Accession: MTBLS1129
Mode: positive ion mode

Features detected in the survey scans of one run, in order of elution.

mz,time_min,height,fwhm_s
584.988,2.96,5.0e3,2
569.308,2.97,4.1e4,2
606.843,2.97,6.7e3,3
705.846,2.98,1.1e4,2
428.221,2.98,7.5e3,2
547.325,2.98,6.4e3,2
956.740,2.98,1.0e4,4
441.290,2.98,9.5e3,2
956.592,2.98,9.1e3,4
497.773,2.98,9.0e3,2
956.457,2.98,7.0e3,3
837.401,2.98,5.7e3,4
837.147,2.98,5.5e3,3
956.307,2.98,5.1e3,2
459.983,2.99,3.6e4,2
468.966,2.99,2.3e4,2
468.717,2.99,2.2e4,2
624.953,2.99,1.2e4,2
917.446,2.99,1.0e4,2
498.024,2.99,9.9e3,2
956.601,2.99,9.4e3,3
957.023,2.99,8.7e3,3
523.931,2.99,8.2e3,2
837.275,2.99,7.0e3,2
578.288,2.99,6.5e3,4
375.374,2.99,6.3e3,2
375.171,2.99,6.0e3,4
535.610,2.99,5.6e3,2
469.470,2.99,5.6e3,2
957.167,2.99,5.4e3,3
452.884,2.99,4.9e3,2
648.334,3.00,1.0e4,2
405.526,3.00,9.0e3,2
436.917,3.00,5.5e3,2
436.753,3.00,2.2e4,2
183.185,3.00,9.9e3,2
265.223,3.01,3.0e4,2
576.804,3.01,6.4e3,2
674.028,3.01,5.2e3,2
538.625,3.01,5.1e3,2
316.053,3.02,2.4e4,2
188.918,3.02,1.6e4,2
273.954,3.02,1.1e4,22
541.286,3.02,5.5e3,2
652.358,3.03,6.9e3,2
456.677,3.03,5.3e3,1
553.956,3.03,1.7e4,2
255.942,3.03,1.4e4,2
613.334,3.04,2.8e4,3
547.770,3.04,5.2e3,2
591.352,3.04,5.0e3,2
665.352,3.04,6.8e3,3
126.992,3.04,5.1e3,4
274.639,3.04,5.0e3,2
419.951,3.05,1.8e4,2
420.201,3.05,1.8e4,2
559.596,3.05,1.5e4,1
560.274,3.05,9.1e3,3
527.760,3.05,7.3e3,2
400.195,3.05,5.3e3,2
643.320,3.05,8.2e3,2
236.999,3.05,6.1e3,2
587.794,3.05,5.9e3,2
457.512,3.05,5.6e3,2
930.291,3.05,5.3e3,3
520.267,3.06,1.4e4,2
457.259,3.06,9.4e3,2
272.936,3.06,8.3e3,3
232.924,3.06,6.9e3,3
930.153,3.06,5.1e3,2
540.042,3.06,1.0e4,2
539.790,3.06,9.8e3,2
487.225,3.06,5.0e3,2
126.989,3.06,5.0e3,5
664.846,3.07,5.9e3,2
481.903,3.08,2.1e4,2
721.348,3.08,1.7e4,2
588.874,3.08,1.1e4,3
493.882,3.08,1.0e4,2
690.344,3.08,1.0e4,2
370.666,3.08,9.8e3,2
494.224,3.08,7.9e3,2
364.649,3.08,7.2e3,2
370.916,3.08,6.6e3,2
536.247,3.08,1.0e4,3
482.234,3.08,6.3e3,3
558.614,3.08,5.9e3,2
556.987,3.09,2.1e4,3
627.324,3.09,1.4e4,2
736.874,3.09,9.9e3,2
470.998,3.09,9.1e3,2
569.638,3.09,5.9e3,2
427.481,3.09,5.5e3,2
652.411,3.09,3.6e4,2
657.363,3.09,1.7e4,2
470.747,3.09,7.8e3,2
491.257,3.09,6.0e3,3
215.093,3.10,5.4e3,95
634.855,3.10,3.1e4,2
431.202,3.10,1.7e4,3
442.759,3.10,1.2e4,2
527.806,3.10,1.1e4,2
653.825,3.10,5.7e3,2
327.673,3.10,5.3e3,2
585.318,3.10,5.1e3,2
431.198,3.11,1.7e4,2
590.820,3.11,1.6e4,2
436.221,3.11,1.1e4,2
443.010,3.11,1.1e4,2
256.109,3.11,8.4e3,2
635.852,3.11,6.7e3,3
270.151,3.11,6.5e3,2
243.206,3.11,1.6e4,3
548.052,3.11,1.5e4,2
651.328,3.11,1.2e4,2
730.392,3.11,5.5e3,3
547.801,3.12,1.1e4,2
463.217,3.12,9.0e3,3
232.927,3.12,6.7e3,4
612.068,3.12,5.7e3,2
506.520,3.12,2.5e4,2
506.268,3.12,2.2e4,2
326.823,3.12,2.1e4,2
489.733,3.12,1.7e4,2
680.357,3.12,1.1e4,2
674.685,3.12,1.1e4,2
940.511,3.12,1.0e4,2
507.019,3.12,6.6e3,2
470.983,3.12,5.2e3,1
481.753,3.12,5.0e3,1
524.635,3.14,5.9e3,3
696.436,3.14,2.3e4,2
273.166,3.14,1.3e4,3
701.389,3.14,1.2e4,3
726.672,3.14,9.0e3,2
962.713,3.14,8.1e3,2
962.572,3.14,7.7e3,2
348.723,3.14,6.9e3,2
237.002,3.14,5.9e3,3
545.763,3.14,5.3e3,3
545.257,3.15,1.9e4,2
545.007,3.15,1.7e4,2
726.328,3.15,8.4e3,2
962.857,3.15,8.1e3,2
727.006,3.15,5.7e3,2
436.408,3.15,5.3e3,2
962.425,3.15,5.0e3,3
419.186,3.15,8.3e3,2
791.863,3.15,6.3e3,2
622.324,3.15,5.3e3,2
239.088,3.16,2.6e4,3
229.139,3.16,1.4e4,3
541.246,3.16,8.2e3,2
293.470,3.16,5.4e3,2
840.441,3.16,9.9e3,2
439.699,3.16,8.6e3,2
918.985,3.16,5.7e3,3
521.020,3.16,5.2e3,3
520.778,3.16,5.2e3,3
416.733,3.17,9.7e3,2
610.718,3.17,7.9e3,3
919.136,3.17,7.3e3,2
919.273,3.17,6.5e3,3
610.910,3.17,5.7e3,2
918.849,3.17,5.6e3,3
919.422,3.17,5.6e3,2
763.140,3.17,6.5e3,3
610.314,3.17,5.5e3,2
218.974,3.17,5.1e3,7
569.272,3.18,1.4e4,2
569.602,3.18,1.2e4,3
241.105,3.18,9.6e3,2
762.889,3.18,6.4e3,2
569.939,3.18,5.9e3,3
612.882,3.19,6.1e3,2
126.989,3.19,5.4e3,2
600.317,3.19,9.4e3,1
745.411,3.19,8.5e3,2
521.805,3.19,6.4e3,2
304.210,3.19,6.3e3,2
581.315,3.19,6.0e3,3
505.300,3.19,5.1e3,2
258.123,3.20,2.2e4,2
740.459,3.20,1.3e4,2
229.142,3.20,1.2e4,3
260.123,3.20,7.1e3,2
765.081,3.20,6.4e3,2
229.139,3.20,1.3e4,2
574.062,3.20,1.1e4,2
239.966,3.20,9.0e3,29
626.863,3.21,1.7e4,2
457.908,3.21,1.0e4,2
686.864,3.21,5.1e3,2
430.243,3.21,1.9e4,2
503.536,3.21,1.1e4,2
503.790,3.21,1.1e4,2
682.857,3.21,1.0e4,2
682.602,3.21,5.6e3,2
503.541,3.22,9.4e3,3
546.489,3.22,6.4e3,2
